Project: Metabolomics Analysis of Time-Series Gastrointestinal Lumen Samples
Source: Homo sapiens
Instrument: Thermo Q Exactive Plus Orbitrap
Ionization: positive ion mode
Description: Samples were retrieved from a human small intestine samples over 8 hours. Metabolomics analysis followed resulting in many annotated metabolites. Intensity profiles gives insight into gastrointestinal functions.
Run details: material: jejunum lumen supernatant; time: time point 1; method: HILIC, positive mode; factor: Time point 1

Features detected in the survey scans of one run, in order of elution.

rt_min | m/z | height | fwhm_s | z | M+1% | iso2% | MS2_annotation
7.05 | 113.1076 | 2.4e6 | 27 | - | - | - | C6H13N2+
7.05 | 118.0654 | 2.2e6 | 9 | - | - | - |
7.08 | 74.0966 | 2.7e7 | 3 | - | - | - |
7.08 | 122.9248 | 5.7e6 | 2 | 1 | 1 | 13 |
7.09 | 252.0462 | 3.1e6 | 4 | 1 | 11 | 9 |
7.09 | 290.8480 | 2.7e6 | 6 | 1 | 4 | 30 |
7.12 | 74.0966 | 3.0e7 | 2 | 1 | 5 | - |
7.13 | 142.1651 | 2.0e7 | 3 | 1 | 6 | - |
7.14 | 96.1594 | 6.0e6 | 3 | 1 | 6 | - |
7.19 | 74.0966 | 3.4e7 | 5 | 1 | 0 | - |
7.25 | 88.0759 | 2.5e6 | 19 | - | - | - |
7.27 | 207.1424 | 2.9e7 | 3 | 1 | 10 | 1 |
7.27 | 204.1236 | 3.4e6 | 3 | 1 | 10 | - | C9H18NO4+
7.28 | 74.0966 | 3.6e7 | 4 | 1 | 5 | - |
7.29 | 118.0865 | 1.3e7 | 4 | 1 | 5 | - |
7.30 | 127.1430 | 1.6e8 | 3 | 1 | 5 | - |
7.30 | 139.1235 | 2.5e6 | 2 | - | - | - |
7.31 | 142.1651 | 1.2e7 | 3 | 1 | 7 | - |
7.31 | 96.1594 | 5.0e6 | 3 | 1 | 5 | - |
7.33 | 74.0966 | 3.9e7 | 2 | 1 | 4 | - |
7.35 | 74.0966 | 4.1e7 | 3 | - | - | - |
7.41 | 129.1217 | 2.2e6 | 3 | 1 | 7 | - |
7.45 | 74.0966 | 4.5e7 | 5 | - | - | - |
7.46 | 88.0759 | 2.2e6 | 13 | - | - | - |
7.48 | 139.1233 | 3.3e6 | 17 | - | - | - |
7.50 | 347.0957 | 2.9e6 | 3 | 1 | 14 | 3 |
7.52 | 113.1078 | 2.3e6 | 2 | - | - | - |
7.54 | 138.0552 | 3.7e8 | 3 | 1 | 8 | - |
7.54 | 160.0373 | 7.7e6 | 3 | 1 | 7 | - |
7.54 | 158.1089 | 2.8e6 | 3 | 1 | 5 | 6 |
7.56 | 74.0966 | 4.5e7 | 7 | 1 | 4 | - |
7.56 | 118.0865 | 4.3e6 | 2 | - | - | - |
7.57 | 100.0759 | 5.9e6 | 18 | - | - | - |
7.57 | 111.0921 | 2.4e6 | 3 | - | - | - |
7.58 | 74.0966 | 4.5e7 | 2 | 1 | 4 | - |
7.59 | 74.0966 | 4.5e7 | 3 | 1 | 0 | - |
7.62 | 330.2031 | 4.8e6 | 3 | 1 | 16 | - |
7.65 | 118.0865 | 5.7e6 | 7 | - | - | - |
7.70 | 203.0531 | 2.1e7 | 8 | 1 | 7 | 1 |
7.73 | 74.0966 | 5.0e7 | 4 | - | - | - |
7.76 | 74.0966 | 4.7e7 | 1 | 1 | 4 | - |
7.77 | 245.0751 | 2.9e6 | 3 | 1 | 7 | - |
7.79 | 118.0865 | 6.4e6 | 6 | - | - | - |
7.79 | 80.1311 | 2.5e6 | 2 | - | - | - |
7.79 | 75.0999 | 2.5e6 | 4 | - | - | - |
7.79 | 70.0653 | 2.5e6 | 6 | - | - | - |
7.81 | 74.0966 | 5.3e7 | 8 | - | - | - |
7.84 | 165.1317 | 6.4e7 | 7 | 1 | 7 | 1 |
7.84 | 123.1148 | 1.5e7 | 8 | 1 | 5 | 1 |
7.84 | 162.1129 | 2.6e6 | 7 | 1 | 8 | - | C7H16NO3+
7.85 | 126.1368 | 9.8e6 | 10 | - | - | - |
7.85 | 80.1311 | 5.4e6 | 4 | 1 | 5 | - |
7.86 | 187.1137 | 3.1e6 | 8 | 1 | 7 | - |
7.86 | 226.9520 | 3.2e6 | 11 | - | - | - |
7.89 | 205.0688 | 1.4e7 | 10 | 1 | 7 | 1 |
7.89 | 347.0958 | 1.4e7 | 9 | 1 | 15 | 3 |
7.89 | 277.0902 | 7.2e6 | 8 | 1 | 10 | 2 | C9H18NaO8+
7.90 | 113.1076 | 3.9e6 | 4 | - | - | - | C6H13N2+
7.94 | 139.1233 | 4.9e6 | 19 | - | - | - |
7.94 | 118.0865 | 3.4e6 | 15 | - | - | - |
7.95 | 123.1148 | 3.5e6 | 2 | - | - | - |
7.98 | 113.1076 | 6.3e6 | 8 | 1 | 7 | - | C6H13N2+
7.98 | 75.0999 | 2.9e6 | 9 | - | - | - |
7.98 | 70.0653 | 2.6e6 | 11 | - | - | - |
7.99 | 111.0919 | 5.5e6 | 37 | 1 | 7 | - |
7.99 | 115.1233 | 2.4e6 | 17 | - | - | - |
8.00 | 75.1001 | 2.7e6 | 2 | - | - | - |
8.01 | 74.0966 | 5.9e7 | 3 | 1 | 0 | - |
8.01 | 116.1073 | 2.5e6 | 9 | - | - | - | C6H14NO+
8.03 | 118.0654 | 2.4e6 | 2 | - | - | - |
8.04 | 88.0759 | 2.6e6 | 9 | - | - | - |
8.05 | 74.0966 | 5.1e7 | 5 | - | - | - |
8.05 | 113.1076 | 6.2e6 | 15 | - | - | - | C6H13N2+
8.08 | 100.0759 | 6.9e6 | 18 | - | - | - |
8.08 | 88.0759 | 2.5e6 | 5 | - | - | - |
8.09 | 245.0751 | 3.7e7 | 3 | 1 | 7 | 1 | C7H14N2NaO6+
8.09 | 268.1510 | 5.4e6 | 3 | 1 | 9 | - | C9H22N3O6+
8.09 | 223.0930 | 3.7e6 | 3 | 1 | 8 | - |
8.12 | 74.0966 | 5.1e7 | 2 | - | - | - |
8.12 | 118.0654 | 2.7e6 | 2 | - | - | - |
8.15 | 75.1000 | 2.3e6 | 3 | - | - | - |
8.16 | 100.0759 | 6.9e6 | 2 | - | - | - |
8.16 | 139.1234 | 4.3e6 | 2 | - | - | - |
8.16 | 266.1606 | 5.9e6 | 3 | 1 | 12 | - |
8.19 | 74.0966 | 4.1e7 | 2 | 1 | 5 | - |
8.19 | 132.0772 | 1.1e7 | 2 | 1 | 4 | - | C4H9N3O2 [M+H]+
8.19 | 157.0780 | 3.7e6 | 3 | 1 | 4 | - |
8.20 | 135.0959 | 5.4e7 | 2 | 1 | 0 | - |
8.20 | 136.0994 | 2.3e6 | 2 | 1 | 9 | - |
8.21 | 94.0803 | 1.2e7 | 2 | 1 | 3 | - |
8.21 | 93.0741 | 1.0e7 | 2 | 1 | 4 | 3 |
8.22 | 365.1064 | 6.2e6 | 7 | 1 | 15 | 4 |
8.22 | 280.1399 | 4.2e6 | 3 | 1 | 12 | - | C11H22NO7+
8.23 | 245.0751 | 4.3e7 | 2 | 1 | 8 | 1 |
8.23 | 74.0966 | 4.2e7 | 2 | - | - | - |
8.23 | 88.0759 | 2.7e6 | 11 | - | - | - |
8.23 | 223.0931 | 2.4e6 | 2 | 1 | 11 | - | C7H15N2O6+
8.23 | 100.0759 | 7.2e6 | 16 | - | - | - |
8.24 | 74.0966 | 4.4e7 | 2 | - | - | - |
8.31 | 113.1076 | 4.4e6 | 8 | - | - | - | C6H13N2+
8.33 | 88.0759 | 2.5e6 | 3 | - | - | - |
8.37 | 118.0654 | 2.5e6 | 13 | - | - | - |
8.39 | 125.0972 | 2.8e6 | 3 | 1 | 4 | - |
8.41 | 88.0759 | 2.6e6 | 3 | - | - | - |
8.47 | 74.0966 | 3.2e7 | 8 | - | - | - |
8.47 | 113.1076 | 4.1e6 | 6 | - | - | - | C6H13N2+
8.52 | 88.0759 | 2.6e6 | 4 | - | - | - |
8.55 | 341.2192 | 3.1e6 | 3 | 2 | 38 | - |
8.55 | 127.0393 | 2.7e6 | 1 | 1 | 7 | - |
8.56 | 360.1509 | 2.6e7 | 3 | 1 | 13 | 3 |
8.56 | 388.1822 | 9.4e6 | 4 | 1 | 13 | 4 |
8.56 | 325.1137 | 3.1e6 | 3 | 1 | 15 | 3 |
8.56 | 85.0286 | 2.5e6 | 2 | 1 | 5 | - |
8.56 | 145.0499 | 2.5e6 | 3 | 1 | 9 | - |
8.56 | 365.1063 | 3.5e7 | 5 | 1 | 13 | 3 |
8.58 | 74.0966 | 2.8e7 | 3 | - | - | - |
8.59 | 118.0865 | 2.4e6 | 11 | - | - | - |
8.59 | 118.0654 | 2.3e6 | 2 | - | - | - |
8.61 | 74.0966 | 2.8e7 | 2 | - | - | - |
8.62 | 158.0274 | 7.0e6 | 28 | - | - | - |
8.66 | 74.0966 | 2.8e7 | 2 | 1 | 5 | - |
8.69 | 118.0654 | 2.5e6 | 9 | - | - | - |
8.71 | 258.1109 | 2.8e6 | 3 | 1 | 8 | - | C8H21NO6P+
8.72 | 74.0966 | 3.0e7 | 4 | 1 | 5 | - |
8.72 | 152.1082 | 2.4e7 | 3 | 1 | 6 | 1 |
8.72 | 174.0903 | 1.0e7 | 3 | 1 | 5 | - |
8.72 | 135.0816 | 9.0e6 | 3 | 1 | 5 | - |
8.77 | 100.0759 | 7.1e6 | 33 | - | - | - |
8.77 | 509.1490 | 3.8e6 | 5 | 1 | 20 | 5 |
8.77 | 118.0654 | 2.4e6 | 3 | - | - | - |
8.79 | 109.0690 | 5.1e6 | 3 | 1 | 3 | 1 |
8.80 | 367.1221 | 9.0e6 | 3 | 1 | 12 | 3 |
8.80 | 111.0920 | 3.1e6 | 15 | - | - | - |
8.81 | 118.0654 | 2.3e6 | 6 | - | - | - |
8.82 | 74.0966 | 2.6e7 | 10 | 1 | 0 | - |
8.87 | 365.1064 | 2.2e7 | 8 | 1 | 14 | 3 |
8.87 | 153.0922 | 9.2e6 | 2 | 1 | 6 | - |
8.87 | 113.1076 | 3.7e6 | 25 | - | - | - | C6H13N2+
8.87 | 133.0611 | 2.2e6 | 3 | 1 | 5 | - |
8.88 | 74.0966 | 2.4e7 | 2 | - | - | - |
8.88 | 151.0797 | 1.7e7 | 3 | 1 | 4 | 1 |
8.88 | 158.0275 | 7.8e6 | 49 | - | - | - |
8.88 | 133.0690 | 2.5e6 | 3 | 1 | 7 | 7 |
8.89 | 509.1490 | 8.0e6 | 4 | 1 | 19 | 5 |
8.94 | 359.2411 | 4.8e6 | 3 | 1 | 14 | - |
8.94 | 118.0654 | 2.6e6 | 5 | - | - | - |
8.94 | 88.0759 | 2.6e6 | 21 | - | - | - |
8.98 | 74.0966 | 2.4e7 | 3 | - | - | - |
8.99 | 74.0966 | 2.3e7 | 2 | - | - | - |
9.00 | 118.0654 | 2.3e6 | 2 | - | - | - |
9.03 | 100.0759 | 7.4e6 | 4 | - | - | - |
9.03 | 111.0920 | 2.7e6 | 10 | - | - | - |
9.04 | 118.0654 | 2.6e6 | 3 | - | - | - |
9.08 | 100.0759 | 7.2e6 | 17 | - | - | - |
9.08 | 74.0966 | 2.3e7 | 5 | 1 | 5 | - |
9.15 | 111.0920 | 2.6e6 | 6 | - | - | - |
9.16 | 509.1490 | 4.0e6 | 3 | 1 | 19 | 5 |
9.16 | 88.0759 | 2.6e6 | 5 | - | - | - |
9.18 | 367.1221 | 3.0e6 | 5 | 1 | 13 | 3 |
9.18 | 118.0654 | 2.6e6 | 7 | - | - | - |
9.19 | 74.0966 | 2.3e7 | 9 | 1 | 5 | - |
9.23 | 88.0759 | 2.6e6 | 6 | - | - | - |
9.25 | 111.0920 | 2.4e6 | 11 | - | - | - |
9.30 | 74.0966 | 2.3e7 | 3 | 1 | 5 | - |
9.33 | 365.1065 | 8.3e6 | 4 | 1 | 12 | 2 |
9.35 | 74.0966 | 2.2e7 | 3 | 1 | 4 | - |
9.36 | 141.0007 | 2.8e6 | 98 | - | - | - |
9.37 | 74.0966 | 2.1e7 | 1 | - | - | - |
9.39 | 74.0966 | 2.2e7 | 2 | 1 | 5 | - |
9.39 | 72.0810 | 6.9e6 | 5 | 1 | 5 | - |
9.39 | 89.1075 | 3.6e6 | 3 | 1 | 5 | - |
9.39 | 118.0865 | 2.5e6 | 7 | - | - | - |
9.40 | 118.0654 | 2.5e6 | 8 | - | - | - |
9.40 | 111.0920 | 2.2e6 | 3 | - | - | - |
9.40 | 100.0759 | 7.0e6 | 7 | - | - | - |
9.40 | 137.0640 | 2.3e6 | 7 | - | - | - |
9.41 | 74.0966 | 2.1e7 | 3 | - | - | - |
9.46 | 74.0967 | 2.1e7 | 2 | - | - | - |
9.46 | 88.0759 | 2.6e6 | 10 | - | - | - |
9.48 | 74.0966 | 2.5e7 | 2 | 1 | 4 | - |
9.48 | 113.1076 | 3.1e6 | 62 | - | - | - | C6H13N2+
9.48 | 118.0865 | 3.0e6 | 13 | - | - | - |
9.48 | 111.0920 | 2.5e6 | 7 | - | - | - |
9.48 | 118.0654 | 2.3e6 | 7 | - | - | - |
9.51 | 88.0759 | 2.6e6 | 14 | - | - | - |
9.51 | 74.0966 | 2.2e7 | 2 | - | - | - |
9.52 | 161.1085 | 5.5e6 | 2 | - | - | - |
9.53 | 74.0966 | 2.2e7 | 2 | - | - | - |
9.57 | 74.0966 | 2.2e7 | 6 | - | - | - |
9.57 | 161.1085 | 1.2e7 | 6 | 1 | 7 | - |
9.57 | 88.0760 | 2.6e6 | 2 | - | - | - |
9.59 | 175.1195 | 2.7e6 | 5 | 1 | 6 | - | Arginine, C6H14N4O2 [M+H]+
9.60 | 182.1634 | 4.5e7 | 4 | 1 | 7 | 1 |
9.60 | 177.1135 | 2.3e7 | 4 | 1 | 6 | - |
9.60 | 181.1571 | 6.5e6 | 3 | - | - | - |
9.60 | 118.0654 | 2.3e6 | 7 | - | - | - |
9.63 | 72.0810 | 2.2e6 | 6 | - | - | - |
9.67 | 155.1634 | 1.7e7 | 3 | 1 | 7 | - |
9.67 | 161.1085 | 8.5e6 | 4 | - | - | - |
9.67 | 138.1368 | 4.1e6 | 3 | 1 | 6 | - |
